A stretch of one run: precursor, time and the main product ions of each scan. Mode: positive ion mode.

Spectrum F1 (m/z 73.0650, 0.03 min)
73.0653	100
55.0549	18
57.0343	12
56.0501	10
51.4103	10

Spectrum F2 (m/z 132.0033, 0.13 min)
72.9376	100
113.9636	70
90.9480	25
73.0653	7
60.0450	4
86.0604	3
115.9644	3

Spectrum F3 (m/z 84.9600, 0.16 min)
56.9654	100
84.9599	30
67.0170	10
67.0547	10

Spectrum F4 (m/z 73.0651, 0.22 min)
73.0652	100
55.0548	26
56.9653	11
56.0502	9
65.4753	5

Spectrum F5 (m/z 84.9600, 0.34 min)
56.9654	100
84.9601	51
67.0171	12
69.0338	9
79.9176	6

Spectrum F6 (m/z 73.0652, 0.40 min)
73.0653	100
55.0549	19
56.0501	12
53.4153	7
60.2647	7

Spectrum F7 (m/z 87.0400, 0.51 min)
56.9655	100
70.0656	37
79.0183	4
59.0497	4

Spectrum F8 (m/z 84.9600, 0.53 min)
56.9655	100
84.9601	37
67.0171	8
67.0546	7
78.9316	5

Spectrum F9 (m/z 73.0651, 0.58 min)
73.0653	100
55.0549	18
56.0500	9
55.0717	7
51.1379	7
52.3897	7

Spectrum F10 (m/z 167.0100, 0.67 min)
84.9600	100
149.0230	20
73.0653	12
111.0205	7
125.9859	7
102.9702	6
89.0601	4
149.0435	4
107.0858	4
59.0496	3
121.1012	3

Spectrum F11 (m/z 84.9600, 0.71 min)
56.9655	100
84.9599	43
67.0170	13
67.0547	7

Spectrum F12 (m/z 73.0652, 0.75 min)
73.0652	100
68.2616	20
68.4646	20
54.1179	17
63.6203	17
66.4122	17
50.6384	17

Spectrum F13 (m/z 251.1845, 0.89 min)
149.0228	100
59.0497	21
214.9170	12
232.9274	12
120.0568	12
98.9842	10
101.0598	5
177.0535	4
186.9225	4
194.9398	4
121.1002	3

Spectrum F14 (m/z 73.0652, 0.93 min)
73.0654	100
55.0549	38
55.3033	14
50.8869	14

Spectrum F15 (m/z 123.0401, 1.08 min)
86.9930	100
105.0033	67
79.0183	42
68.9827	25
70.0131	19
56.9654	18
88.0234	16
87.9936	9
106.0040	7
100.0244	5
82.0141	4
61.0079	3

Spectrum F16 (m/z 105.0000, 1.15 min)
86.9930	100
68.9826	64
105.0033	40
56.9654	8
87.9937	7
69.9834	5
84.0153	4
84.9600	4
95.0491	3

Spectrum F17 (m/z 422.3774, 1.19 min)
214.9167	100
232.9271	79
250.9373	21
215.9203	8
216.9510	5
186.9225	5
84.9600	4
214.9368	4
344.8752	4
218.9109	3

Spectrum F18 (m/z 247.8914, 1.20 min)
219.0896	100
175.0636	57
84.9600	45
174.8998	31
192.9099	25
201.0788	24
193.0743	22
220.9053	13
149.0482	13
131.0376	13
237.1001	13
220.0938	12
202.8946	10
219.9087	9
191.9130	8
173.9031	8
161.0962	8
176.0672	4
230.9654	4
188.9177	4
210.9210	3
224.9264	3

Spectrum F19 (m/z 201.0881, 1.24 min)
161.0114	100
84.9600	95
113.9636	46
133.0166	29
179.0222	28
141.9585	19
182.9800	18
137.9637	17
56.9654	17
155.9737	9
159.9453	9
182.9023	8
177.9557	8
101.9503	7
115.0065	6
70.0737	6
105.0329	5
102.9706	5
189.9549	5
131.9741	5
197.2079	5
81.0702	4

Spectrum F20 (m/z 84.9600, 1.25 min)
56.9654	100
84.9600	42

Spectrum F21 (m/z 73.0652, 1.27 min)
56.9654	100
73.0652	14
55.0548	3
58.0658	3

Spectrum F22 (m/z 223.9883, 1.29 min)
149.0229	100
150.0264	12
177.0542	10

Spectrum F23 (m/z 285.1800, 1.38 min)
285.1796	100
248.9009	35
84.9601	25
174.8997	14
160.9757	12
220.9047	12
202.8949	12
230.8895	11
124.9993	10
63.0002	9
192.9117	8
197.1472	7

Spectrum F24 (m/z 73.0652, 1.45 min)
56.9654	100
73.0652	92
55.0548	38
56.0501	8
55.6360	6
62.4602	6

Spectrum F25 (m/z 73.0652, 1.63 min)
73.0653	100
55.0548	40
51.4991	10
52.5772	10
56.0502	10
63.3033	9
68.9851	9
66.1389	9
60.1142	8
64.2917	8

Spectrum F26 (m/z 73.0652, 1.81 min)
73.0651	100
56.0500	19
55.0549	14
57.2333	13
53.6270	11

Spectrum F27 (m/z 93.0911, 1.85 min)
56.9654	100
75.0266	23
91.0544	19
77.0390	4

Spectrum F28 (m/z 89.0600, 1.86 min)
72.0448	100
72.0814	22
61.0290	21

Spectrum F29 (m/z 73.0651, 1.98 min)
73.0652	100
55.0547	36
56.0500	10
69.5288	8
57.0339	7
50.8489	7
52.0958	7
61.3753	6

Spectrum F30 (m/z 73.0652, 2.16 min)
73.0653	100
55.0548	12
51.6714	11
55.6510	10
60.5506	10

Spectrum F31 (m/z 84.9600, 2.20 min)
56.9655	100
84.9601	38
67.0171	14
67.0548	7
52.0083	6

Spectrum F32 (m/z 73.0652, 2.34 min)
73.0653	100
55.0549	19
71.5364	11
56.0501	10
63.9927	10
59.7624	10
57.7806	10

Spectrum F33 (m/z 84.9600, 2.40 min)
56.9654	100
84.9601	29
67.0546	13
67.0168	12

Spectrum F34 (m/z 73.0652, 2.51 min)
73.0652	100
55.0548	40
56.9655	11
56.0500	9
67.7133	8
53.2485	8

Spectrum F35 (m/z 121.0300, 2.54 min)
84.9599	100
93.0699	7
102.9701	7
121.0282	7
56.9654	5
104.0090	4
79.0549	4

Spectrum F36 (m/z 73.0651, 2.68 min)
73.0652	100
55.0549	45
56.9654	15
69.4372	10
59.4992	7
62.4893	7
54.1784	7

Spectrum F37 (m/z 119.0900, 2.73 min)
91.0544	100
78.9973	19
102.0131	14
97.0077	14
72.9375	8
90.9480	7
60.9871	3

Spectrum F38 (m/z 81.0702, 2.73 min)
81.0702	100
79.0547	69

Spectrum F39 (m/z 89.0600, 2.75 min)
72.0449	100
56.9653	26
72.0811	25
61.0289	23
89.0603	7

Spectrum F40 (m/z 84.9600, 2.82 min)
56.9655	100
84.9600	35
67.0546	24
67.0170	12
63.9197	5

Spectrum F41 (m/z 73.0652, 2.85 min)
73.0652	100
55.0548	21
56.9653	15
56.0500	11
55.0630	9
68.9887	9
55.3421	9
53.4218	9
65.4733	8
61.4910	8

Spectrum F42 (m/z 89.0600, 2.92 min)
72.0449	100
61.0290	29
56.9654	18
72.0812	17
89.0600	6

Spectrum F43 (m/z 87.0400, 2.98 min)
56.9654	100
70.0655	53
59.0496	9

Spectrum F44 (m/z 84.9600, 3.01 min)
56.9655	100
84.9601	18
67.0546	9
67.0171	8
57.0706	7

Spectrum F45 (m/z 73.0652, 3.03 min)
73.0652	100
55.0549	39
56.9654	13
56.0502	7
60.2633	6
69.3504	6
52.1278	5
63.4014	5
54.1565	5
53.6305	5
64.9985	5

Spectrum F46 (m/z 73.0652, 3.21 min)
73.0653	100
55.0549	22
56.0501	14
51.5116	11
67.7270	11
66.1150	11
51.6582	10
52.7588	10
56.1745	9

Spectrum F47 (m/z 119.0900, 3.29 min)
91.0545	100
78.9975	23
102.0132	21
72.9376	15
97.0077	12
90.9481	9
60.9870	3

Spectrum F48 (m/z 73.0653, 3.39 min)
73.0653	100
55.0548	27
69.3552	10
59.9511	9
56.0501	9
56.9654	9
50.5305	9
68.5012	8
61.2872	8
64.9985	8
50.0345	8
57.4569	7

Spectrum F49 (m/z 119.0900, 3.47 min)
91.0545	100
102.0132	18
78.9974	14
97.0078	10
72.9376	9
90.9479	9
92.0580	4

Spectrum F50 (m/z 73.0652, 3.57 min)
73.0653	100
55.0549	26
56.0501	20
66.5487	9
57.4991	9
70.5118	8

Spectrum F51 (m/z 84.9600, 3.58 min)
56.9654	100
84.9602	29
67.0171	6
67.0548	5
54.9382	5

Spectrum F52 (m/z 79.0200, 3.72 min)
56.9655	100
79.0218	92
63.9982	82
58.5050	15
61.0111	10
75.8490	8

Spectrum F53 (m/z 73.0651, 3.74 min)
73.0652	100
55.0548	23
56.9652	18
53.4223	18
59.8885	15
56.0799	14
63.7707	14
51.9838	13

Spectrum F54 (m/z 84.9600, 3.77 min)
56.9653	100
84.9600	48
67.0548	13
67.0172	10

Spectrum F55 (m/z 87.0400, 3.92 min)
56.9654	100
70.0656	41
72.9375	10

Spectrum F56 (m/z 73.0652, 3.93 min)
73.0653	100
55.0549	40
56.9654	17
56.0501	7
63.0164	6

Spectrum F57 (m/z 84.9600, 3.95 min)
56.9655	100
84.9601	43
67.0170	11
67.0549	7
59.8923	6

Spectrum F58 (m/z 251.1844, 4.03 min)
149.0228	100
59.0497	28
120.0568	22
214.9174	19
232.9277	15
98.9843	8
177.0544	6
204.9323	5
101.0595	5
84.9600	5
194.9411	4
150.0263	4
237.8790	4
102.0530	3
186.9214	3
148.8203	3
233.1896	3

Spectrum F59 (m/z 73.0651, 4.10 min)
73.0652	100
55.0548	24
56.9654	11
67.0715	10
51.2219	10
68.2699	10
66.7830	10
57.0344	9
67.1655	9

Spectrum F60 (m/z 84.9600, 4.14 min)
56.9654	100
84.9601	40
67.0548	14
67.0171	11
81.9011	6

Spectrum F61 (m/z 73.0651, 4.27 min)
73.0653	100
55.0549	27
56.9655	16
53.4199	11
60.2639	10
54.6791	10
56.0501	9
53.0393	9

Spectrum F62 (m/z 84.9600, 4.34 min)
56.9655	100
84.9599	44
67.0168	19
67.0547	17

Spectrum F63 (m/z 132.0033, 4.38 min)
72.9376	100
113.9637	68
90.9479	25
73.0654	12
60.0449	3
86.0604	3
114.0910	3

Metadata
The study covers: Bacteria, Fungi
Acquired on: Q Exactive Plus
Study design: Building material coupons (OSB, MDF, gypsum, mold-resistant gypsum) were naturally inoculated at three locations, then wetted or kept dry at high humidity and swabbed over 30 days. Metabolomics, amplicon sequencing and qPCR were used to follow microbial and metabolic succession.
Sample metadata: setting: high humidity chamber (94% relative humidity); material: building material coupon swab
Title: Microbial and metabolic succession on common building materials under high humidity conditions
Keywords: metabolomics, built environment
